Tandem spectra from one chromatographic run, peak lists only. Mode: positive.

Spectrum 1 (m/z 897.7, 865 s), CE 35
	624.7;5
	625.8;6
	759.7;8
	760.7;69
	761.6;100
	765.1;9
	779.8;6
	782.7;68
	783.8;97
	800.7;9
	801.7;15
	802.9;19
	803.7;27
	812.9;8
	821.5;9
	851.2;10
	853.8;6
	861.2;15
	878.7;63
	879.7;93
	880.7;6
	897.8;13

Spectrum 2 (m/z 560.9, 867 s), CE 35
	158.9;10
	423.9;5
	424.9;32
	446.8;22
	464.8;5
	466.0;12
	466.9;65
	484.0;5
	484.8;9
	497.8;3
	499.1;4
	514.8;5
	516.8;5
	524.1;4
	524.9;4
	536.4;3
	540.9;8
	542.1;20
	542.8;100
	543.6;14
	560.8;25

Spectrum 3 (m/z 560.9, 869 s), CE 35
	158.9;7
	423.7;6
	424.9;34
	446.1;4
	447.0;21
	464.9;4
	466.8;73
	467.6;5
	480.8;3
	482.8;4
	484.2;5
	484.9;4
	485.8;4
	514.8;5
	516.0;3
	524.8;5
	540.7;7
	541.9;19
	542.9;100
	543.9;12
	560.8;18

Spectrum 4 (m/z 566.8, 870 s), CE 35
	430.9;100
	451.8;5
	452.9;17
	472.7;36
	530.9;4
	548.0;13
	548.9;46
	549.9;8
	566.6;7

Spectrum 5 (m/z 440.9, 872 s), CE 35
	159.0;30
	304.9;6
	325.9;13
	326.9;7
	345.8;5
	346.9;14
	396.0;4
	399.9;3
	405.0;6
	421.3;10
	421.9;60
	422.8;100
	423.8;13
	441.0;7

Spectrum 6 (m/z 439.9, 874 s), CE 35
	158.9;7
	303.1;4
	325.3;9
	326.0;20
	329.2;3
	345.0;13
	346.0;13
	354.9;5
	358.5;3
	367.0;5
	376.8;4
	383.0;3
	394.9;3
	397.9;3
	402.8;4
	419.0;3
	420.9;71
	421.9;100
	422.9;17
	439.7;11

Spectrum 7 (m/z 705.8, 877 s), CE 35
	415.1;4
	423.9;5
	568.0;5
	569.0;23
	569.9;43
	590.9;40
	591.8;43
	608.8;8
	610.2;5
	611.6;61
	629.5;18
	633.4;4
	642.2;7
	659.6;6
	662.2;6
	669.1;5
	669.9;12
	685.1;4
	686.7;30
	687.7;100
	688.9;8
	705.7;12

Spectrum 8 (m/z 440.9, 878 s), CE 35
	159.0;29
	304.9;7
	325.9;23
	327.0;6
	344.7;5
	346.7;23
	355.0;4
	376.6;3
	395.9;4
	396.8;4
	403.9;5
	405.1;6
	413.4;4
	420.9;7
	421.9;52
	422.8;100
	423.9;16

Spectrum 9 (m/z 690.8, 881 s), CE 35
	554.8;39
	572.5;10
	576.2;17
	576.8;38
	593.4;4
	594.7;7
	596.2;21
	596.9;100
	597.7;6
	605.7;3
	614.4;21
	644.7;8
	654.5;9
	655.1;5
	662.7;4
	671.6;16
	672.7;65
	673.6;10
	690.6;19

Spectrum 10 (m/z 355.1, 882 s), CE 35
	267.0;100
	284.8;11
	336.8;19

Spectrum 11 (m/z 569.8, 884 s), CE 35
	432.9;14
	433.9;5
	454.8;22
	455.8;12
	472.7;8
	473.8;4
	475.0;13
	476.0;15
	484.9;4
	493.1;3
	525.3;3
	525.9;5
	550.7;32
	551.7;100
	552.8;12
	569.8;22

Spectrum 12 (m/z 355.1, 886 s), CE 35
	260.9;3
	267.0;100
	284.9;11
	336.9;19
	337.9;4
	339.1;5

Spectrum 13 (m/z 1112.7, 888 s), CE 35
	703.7;7
	818.8;9
	840.2;22
	883.1;7
	909.2;11
	933.1;7
	975.6;37
	976.7;100
	979.9;10
	984.1;7
	997.7;59
	998.7;41
	1000.4;7
	1016.5;10
	1018.5;32
	1024.7;8
	1026.7;8
	1065.7;13
	1066.6;18
	1069.7;10
	1093.7;37
	1094.7;22

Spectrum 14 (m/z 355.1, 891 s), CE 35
	261.0;3
	267.1;100
	285.0;12
	336.8;24
	339.0;4
	354.8;3

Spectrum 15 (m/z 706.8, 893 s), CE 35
	424.9;4
	499.1;4
	569.8;5
	570.9;22
	591.8;14
	592.8;100
	594.7;4
	610.6;13
	612.7;63
	619.0;3
	620.9;4
	630.0;9
	630.7;4
	631.7;4
	638.2;3
	660.9;7
	670.8;10
	686.4;6
	688.2;35
	688.9;63
	706.6;9

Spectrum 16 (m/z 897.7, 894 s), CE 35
	566.5;10
	624.7;13
	690.8;13
	760.7;85
	761.8;81
	765.0;14
	778.8;10
	782.3;14
	783.0;88
	783.7;100
	801.6;30
	802.7;26
	803.7;32
	824.0;11
	834.6;10
	851.7;21
	852.8;9
	861.7;13
	878.3;33
	879.2;71
	879.8;72
	880.9;10

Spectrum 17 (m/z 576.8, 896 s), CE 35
	441.0;24
	461.9;10
	463.0;36
	480.9;7
	481.9;9
	482.9;44
	491.9;4
	500.6;10
	502.9;4
	519.1;6
	530.3;6
	530.9;4
	532.8;5
	533.9;4
	540.8;11
	556.2;7
	557.0;13
	558.1;41
	558.9;100
	559.9;21
	567.2;5
	576.8;15

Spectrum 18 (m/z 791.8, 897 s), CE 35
	498.3;3
	561.2;4
	654.7;8
	655.8;32
	658.8;4
	659.9;5
	676.8;17
	677.8;62
	695.6;10
	696.8;13
	697.8;25
	706.9;3
	728.5;4
	732.1;4
	745.7;14
	747.9;3
	755.8;7
	772.4;9
	773.6;100
	774.5;8
	791.7;13

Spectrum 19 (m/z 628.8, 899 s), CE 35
	424.4;6
	425.0;22
	491.9;22
	492.9;34
	513.8;20
	514.9;46
	533.2;12
	533.9;28
	534.8;74
	543.0;6
	552.1;13
	581.8;8
	584.0;8
	590.7;13
	592.3;10
	593.0;8
	607.8;7
	609.3;16
	609.9;100
	610.8;95
	611.9;19
	628.7;25

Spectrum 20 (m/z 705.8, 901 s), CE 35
	568.4;9
	569.2;31
	570.0;49
	573.6;15
	590.8;42
	591.7;43
	609.0;7
	611.0;33
	611.9;68
	614.1;8
	618.2;9
	620.9;8
	634.3;8
	659.5;7
	660.9;15
	667.4;7
	669.8;31
	685.1;9
	687.0;66
	687.8;100
	688.9;11
	705.8;29

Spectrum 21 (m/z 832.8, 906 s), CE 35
	424.9;8
	430.9;5
	560.9;13
	567.0;3
	696.2;52
	696.9;100
	707.1;4
	717.8;16
	718.8;49
	736.3;8
	737.9;9
	738.8;47
	756.4;3
	769.7;3
	786.8;7
	796.8;5
	813.1;6
	814.1;17
	814.7;37
	832.8;7

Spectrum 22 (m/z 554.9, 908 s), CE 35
	417.8;5
	418.9;31
	439.8;17
	440.9;24
	460.1;13
	460.9;93
	478.5;5
	481.0;5
	496.8;6
	500.4;5
	509.8;5
	511.1;7
	513.9;7
	516.8;8
	518.0;7
	519.0;14
	534.9;10
	536.1;50
	536.9;100
	537.9;28
	553.0;6
	554.9;11

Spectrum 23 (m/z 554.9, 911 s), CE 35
	417.8;8
	419.0;16
	440.1;9
	440.9;17
	458.6;4
	459.9;5
	460.8;56
	477.3;3
	478.5;7
	482.9;5
	492.1;3
	496.3;3
	508.8;4
	517.0;4
	518.7;5
	534.6;8
	536.0;29
	536.8;100
	537.8;19
	554.7;17

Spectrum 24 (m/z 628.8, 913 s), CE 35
	424.9;39
	491.8;43
	492.8;27
	513.9;36
	514.8;23
	531.7;11
	533.8;36
	534.9;79
	542.9;11
	551.9;9
	552.8;17
	556.9;15
	564.8;11
	571.1;8
	584.0;7
	591.8;8
	592.8;21
	609.3;38
	610.0;81
	610.9;100
	611.7;11
	628.6;26

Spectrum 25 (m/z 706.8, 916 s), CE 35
	477.1;4
	499.1;5
	569.9;15
	571.0;33
	592.2;19
	592.8;100
	608.6;6
	610.4;6
	611.5;4
	612.8;78
	620.9;3
	630.1;8
	643.7;6
	645.0;4
	663.0;4
	670.2;3
	670.8;9
	686.7;8
	688.0;36
	688.8;48
	689.7;11
	706.9;9

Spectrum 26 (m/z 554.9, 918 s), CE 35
	417.9;3
	419.0;11
	424.8;5
	440.1;5
	440.9;19
	457.6;5
	460.0;13
	460.9;66
	461.8;4
	469.5;4
	477.9;6
	478.8;5
	494.7;3
	508.9;3
	510.8;14
	518.9;7
	534.8;6
	536.0;27
	536.8;100
	537.8;11
	545.7;5
	554.6;20

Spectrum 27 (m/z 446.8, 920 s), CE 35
	159.0;5
	175.0;50
	310.9;12
	329.7;5
	331.3;10
	332.9;22
	350.7;17
	351.8;15
	352.8;35
	366.9;6
	371.1;5
	388.3;5
	402.1;11
	403.0;7
	409.6;5
	410.9;15
	416.4;8
	419.0;6
	428.0;41
	428.9;100
	429.8;16
	446.7;12

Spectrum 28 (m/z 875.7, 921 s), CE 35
	738.6;35
	739.7;52
	741.6;8
	760.8;49
	761.9;100
	778.4;16
	779.3;18
	780.2;14
	781.1;15
	781.8;38
	782.7;7
	790.6;8
	799.5;19
	831.6;9
	839.7;9
	845.4;8
	856.1;7
	856.8;76
	857.8;93
	858.8;9
	860.4;9
	875.6;19

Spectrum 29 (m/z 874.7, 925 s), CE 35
	737.7;36
	738.7;61
	748.6;6
	756.6;5
	758.6;8
	759.8;62
	760.7;70
	777.7;5
	778.6;20
	779.8;11
	780.7;42
	786.0;11
	798.9;6
	804.3;7
	828.8;9
	838.3;11
	848.2;5
	854.7;6
	855.9;55
	856.7;100
	857.6;15
	874.7;8

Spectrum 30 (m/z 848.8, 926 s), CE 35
	430.8;12
	566.4;8
	576.9;13
	711.6;27
	712.7;100
	733.1;14
	734.0;56
	734.8;72
	751.6;7
	752.6;14
	753.9;11
	754.9;35
	763.9;7
	776.8;7
	802.3;8
	802.9;7
	805.1;9
	812.5;14
	829.1;16
	829.9;49
	830.7;89
	831.8;7

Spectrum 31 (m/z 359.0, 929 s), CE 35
	222.9;3
	264.9;6
	268.0;3
	269.2;4
	270.1;7
	278.9;7
	327.2;4
	337.7;4
	339.1;5
	340.9;100
	341.8;8
	358.7;12

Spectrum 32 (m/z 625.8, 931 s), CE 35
	488.9;29
	489.9;20
	510.8;45
	511.9;14
	513.2;3
	531.0;34
	531.9;39
	537.0;6
	539.8;6
	546.9;3
	548.4;4
	549.8;6
	561.6;6
	568.0;4
	579.7;3
	580.6;4
	588.7;12
	589.7;8
	606.8;100
	607.8;62
	608.7;4
	625.7;8

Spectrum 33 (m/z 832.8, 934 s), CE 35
	424.9;7
	430.7;4
	560.9;7
	695.8;18
	696.8;100
	717.8;7
	718.7;28
	738.2;9
	738.9;25
	755.8;3
	795.7;3
	796.7;5
	813.5;11
	814.6;42
	815.8;4

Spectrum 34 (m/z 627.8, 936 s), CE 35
	490.9;39
	491.9;20
	512.9;32
	513.8;11
	532.8;64
	533.8;35
	539.8;6
	541.8;11
	555.8;5
	564.8;7
	581.8;4
	582.9;9
	584.0;7
	585.9;5
	590.9;20
	591.8;10
	606.8;8
	607.9;9
	608.9;100
	609.9;82
	610.9;9
	627.7;14

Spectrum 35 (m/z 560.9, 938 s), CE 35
	159.0;7
	423.9;9
	425.0;25
	430.8;6
	432.4;4
	446.0;12
	447.1;27
	466.3;23
	466.9;57
	476.0;4
	484.3;10
	514.6;5
	515.9;6
	516.9;4
	519.5;4
	524.8;8
	541.1;14
	542.0;37
	542.9;100
	544.0;11
	551.3;4
	560.6;16

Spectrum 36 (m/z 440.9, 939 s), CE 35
	159.0;25
	303.9;3
	305.1;8
	325.9;11
	327.0;5
	345.8;5
	346.9;13
	360.5;4
	368.8;4
	396.1;4
	397.0;13
	399.1;4
	402.9;3
	404.5;9
	420.9;4
	421.8;59
	422.8;100
	423.8;24
	440.8;10

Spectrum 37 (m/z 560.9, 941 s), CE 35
	159.0;4
	362.5;8
	424.9;18
	430.1;6
	446.2;6
	447.0;18
	464.7;5
	466.7;69
	484.2;6
	484.9;4
	499.2;4
	502.2;4
	514.6;4
	516.2;6
	519.9;4
	524.1;4
	524.8;10
	541.0;5
	542.1;29
	542.9;100
	543.9;20
	560.8;11

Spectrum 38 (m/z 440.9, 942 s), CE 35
	158.9;40
	304.0;4
	305.0;4
	325.8;15
	326.9;13
	329.9;4
	344.4;4
	345.9;12
	346.9;28
	354.9;4
	359.9;4
	361.0;6
	368.2;4
	395.6;11
	400.1;3
	404.5;5
	410.0;3
	420.5;7
	421.8;85
	422.8;100
	423.8;18
	440.8;15

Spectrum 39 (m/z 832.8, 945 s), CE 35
	424.7;8
	430.9;3
	559.9;4
	560.8;11
	566.9;3
	646.5;3
	696.0;14
	696.8;100
	718.3;23
	719.0;32
	738.0;7
	738.7;29
	756.4;4
	769.4;5
	785.9;5
	787.7;4
	796.5;6
	813.9;12
	814.7;40
	815.7;8
	832.4;10

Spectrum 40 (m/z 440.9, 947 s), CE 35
	159.0;29
	303.8;5
	304.7;8
	325.8;17
	327.0;12
	345.8;6
	347.0;29
	347.8;8
	397.1;6
	403.9;4
	404.9;7
	421.9;86
	422.9;100
	423.9;12
	440.8;10

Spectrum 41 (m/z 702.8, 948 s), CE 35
	431.0;5
	566.1;16
	566.9;100
	588.0;17
	588.8;60
	606.1;7
	607.1;8
	608.1;16
	608.9;52
	642.8;7
	658.2;5
	659.6;5
	660.8;5
	664.7;9
	666.8;8
	671.8;6
	682.5;6
	683.3;6
	684.1;27
	684.8;95
	685.6;12
	691.8;5

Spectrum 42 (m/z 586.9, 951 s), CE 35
	450.8;20
	472.8;19
	491.0;4
	492.8;57
	493.7;3
	506.9;4
	510.9;3
	512.0;4
	530.1;3
	531.9;4
	540.3;3
	541.8;4
	543.2;6
	550.7;21
	566.8;4
	567.9;15
	568.8;100
	569.9;16
	577.2;6
	586.8;19

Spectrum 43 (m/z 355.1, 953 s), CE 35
	260.9;4
	267.0;100
	284.9;15
	336.8;24
	337.9;5

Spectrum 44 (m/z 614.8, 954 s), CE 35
	477.9;13
	478.8;19
	499.8;40
	500.9;20
	518.0;5
	518.8;8
	519.8;50
	520.9;46
	538.9;5
	544.6;6
	554.5;8
	569.6;9
	570.7;7
	577.9;12
	578.7;20
	586.7;7
	594.0;5
	595.7;100
	596.8;79
	597.7;14
	605.1;8
	614.7;8

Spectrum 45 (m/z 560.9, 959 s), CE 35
	158.8;6
	423.8;9
	425.0;17
	447.0;26
	466.2;14
	466.9;59
	483.7;4
	484.7;4
	498.9;3
	515.1;4
	516.1;5
	517.0;8
	519.9;5
	522.7;6
	524.9;15
	526.0;3
	540.6;4
	542.1;29
	542.9;100
	543.9;6
	551.7;5
	561.1;11

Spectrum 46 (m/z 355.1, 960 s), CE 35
	267.1;100
	284.9;14
	336.8;25
	337.9;5
	339.1;4

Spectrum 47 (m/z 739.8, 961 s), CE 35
	602.8;35
	603.7;17
	608.8;12
	621.7;8
	624.9;37
	625.9;100
	644.9;25
	645.8;61
	654.8;13
	662.6;14
	663.5;18
	677.4;8
	679.7;14
	680.4;43
	694.2;19
	696.6;11
	698.4;24
	703.5;23
	719.7;8
	721.0;94
	721.8;100
	722.8;9

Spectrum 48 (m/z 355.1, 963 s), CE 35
	267.0;100
	284.9;12
	336.8;27
	337.9;4
	339.0;6

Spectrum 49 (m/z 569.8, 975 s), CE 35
	432.3;4
	432.9;12
	433.9;5
	454.7;35
	455.8;19
	471.8;4
	472.9;19
	473.9;3
	475.0;12
	475.9;16
	477.0;6
	480.0;4
	509.3;4
	525.0;4
	528.0;4
	533.2;7
	533.9;6
	549.0;4
	550.8;35
	551.8;100
	552.7;11
	569.8;13

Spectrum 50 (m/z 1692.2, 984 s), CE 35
	1598.1;100
	1611.8;42
	1625.9;90
	1656.5;33

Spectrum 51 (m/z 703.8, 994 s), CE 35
	431.0;17
	566.8;61
	567.9;59
	588.9;35
	589.9;58
	607.5;30
	609.2;30
	609.8;82
	618.8;19
	622.9;8
	623.9;6
	627.5;7
	643.5;7
	658.9;7
	666.9;16
	667.9;8
	682.2;6
	684.1;13
	685.0;42
	685.8;100
	686.6;15
	703.7;16

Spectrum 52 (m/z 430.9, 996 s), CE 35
	159.0;50
	295.0;14
	316.8;10
	336.9;100
	341.1;10
	342.0;20
	343.1;12
	386.7;4
	394.9;3
	412.0;13
	412.9;43
	413.9;7
	431.0;6

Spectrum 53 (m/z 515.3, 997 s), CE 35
	175.1;13
	225.1;5
	242.0;10
	257.2;23
	341.1;5
	378.9;7
	380.0;8
	400.9;15
	420.9;31
	422.0;21
	438.2;4
	470.8;10
	472.1;7
	473.6;7
	476.6;5
	480.3;25
	481.4;25
	494.7;5
	496.7;100
	497.6;42
	498.3;42
	515.7;10

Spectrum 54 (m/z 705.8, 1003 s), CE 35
	568.8;12
	570.0;21
	591.1;72
	591.8;56
	592.4;8
	609.5;10
	610.9;19
	611.8;41
	629.4;12
	631.9;7
	645.3;51
	646.4;22
	661.9;7
	667.8;10
	668.9;7
	669.7;18
	678.3;8
	686.1;14
	687.0;59
	687.8;100
	688.8;8
	705.8;9

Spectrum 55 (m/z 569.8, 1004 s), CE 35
	432.9;17
	454.4;9
	455.0;32
	455.9;19
	472.2;12
	473.0;12
	474.9;12
	475.9;35
	493.5;8
	508.1;8
	509.2;73
	510.2;18
	523.9;12
	532.7;7
	533.8;11
	549.2;7
	550.3;17
	551.3;100
	551.9;97
	552.9;12
	560.1;8
	569.6;21

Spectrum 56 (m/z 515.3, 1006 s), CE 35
	158.0;7
	175.2;34
	225.2;6
	242.1;34
	257.2;38
	341.3;8
	367.3;7
	379.9;7
	382.4;7
	385.3;8
	402.2;10
	420.8;34
	421.9;20
	431.2;7
	473.1;6
	478.9;7
	480.3;41
	481.4;41
	496.3;18
	496.9;100
	498.2;95
	506.2;7

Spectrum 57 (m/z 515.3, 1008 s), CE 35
	175.2;53
	225.1;16
	242.1;35
	257.1;74
	271.1;9
	274.2;15
	341.3;15
	368.2;10
	379.9;20
	385.3;11
	400.9;22
	420.9;47
	421.9;28
	438.6;9
	463.2;9
	473.1;8
	478.9;10
	480.2;56
	481.4;58
	496.7;100
	497.7;65
	498.4;92

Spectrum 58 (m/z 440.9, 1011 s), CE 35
	158.8;32
	305.0;5
	313.2;4
	325.8;17
	327.1;11
	343.9;7
	346.8;17
	355.0;6
	364.3;4
	395.2;6
	396.0;4
	396.9;9
	397.8;4
	399.6;5
	403.7;7
	404.7;5
	421.2;18
	422.0;64
	422.9;100
	424.0;21
	431.9;4
	440.7;10

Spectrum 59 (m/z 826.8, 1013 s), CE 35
	689.6;14
	690.8;100
	707.7;10
	708.8;11
	711.8;20
	712.7;73
	730.3;13
	732.2;10
	732.9;37
	765.8;11
	767.3;8
	780.7;13
	781.9;9
	788.4;9
	790.7;30
	795.9;7
	806.0;20
	806.8;9
	807.9;46
	808.7;96
	809.5;14
	826.6;23

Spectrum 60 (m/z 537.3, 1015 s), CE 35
	381.3;22
	442.8;12
	443.8;6
	477.4;46
	500.7;6
	518.8;49
	519.5;100

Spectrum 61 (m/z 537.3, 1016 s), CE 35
	381.2;17
	400.9;3
	423.0;3
	442.9;10
	443.8;4
	477.2;43
	478.3;3
	518.3;6
	519.3;100

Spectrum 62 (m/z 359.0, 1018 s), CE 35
	264.8;9
	269.1;4
	270.1;7
	278.9;4
	323.8;4
	326.9;4
	339.1;6
	340.9;100
	342.0;9
	358.9;10

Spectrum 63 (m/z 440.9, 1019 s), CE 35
	158.9;22
	325.9;9
	326.9;16
	345.9;8
	346.8;16
	360.9;3
	367.5;3
	381.2;5
	395.0;3
	396.2;5
	397.0;7
	399.9;5
	421.9;72
	422.8;100
	423.7;18
	439.3;5
	440.8;11

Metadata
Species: Homo sapiens
MS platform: Thermo LTQ XL
Study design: In-gel proteomic characterization of pooled exercise-induced sweat to deepen coverage of the sweat protein content. Pooled sweat was separated on two SDS-PAGE gels with different loading (peptide-based vs protein-based), and gel slices were analysed.
Sample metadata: treatment: exercise on treadmill; material: sweat; fraction: gel slice 8; method: gel loaded with 175ug_Peptide
Study: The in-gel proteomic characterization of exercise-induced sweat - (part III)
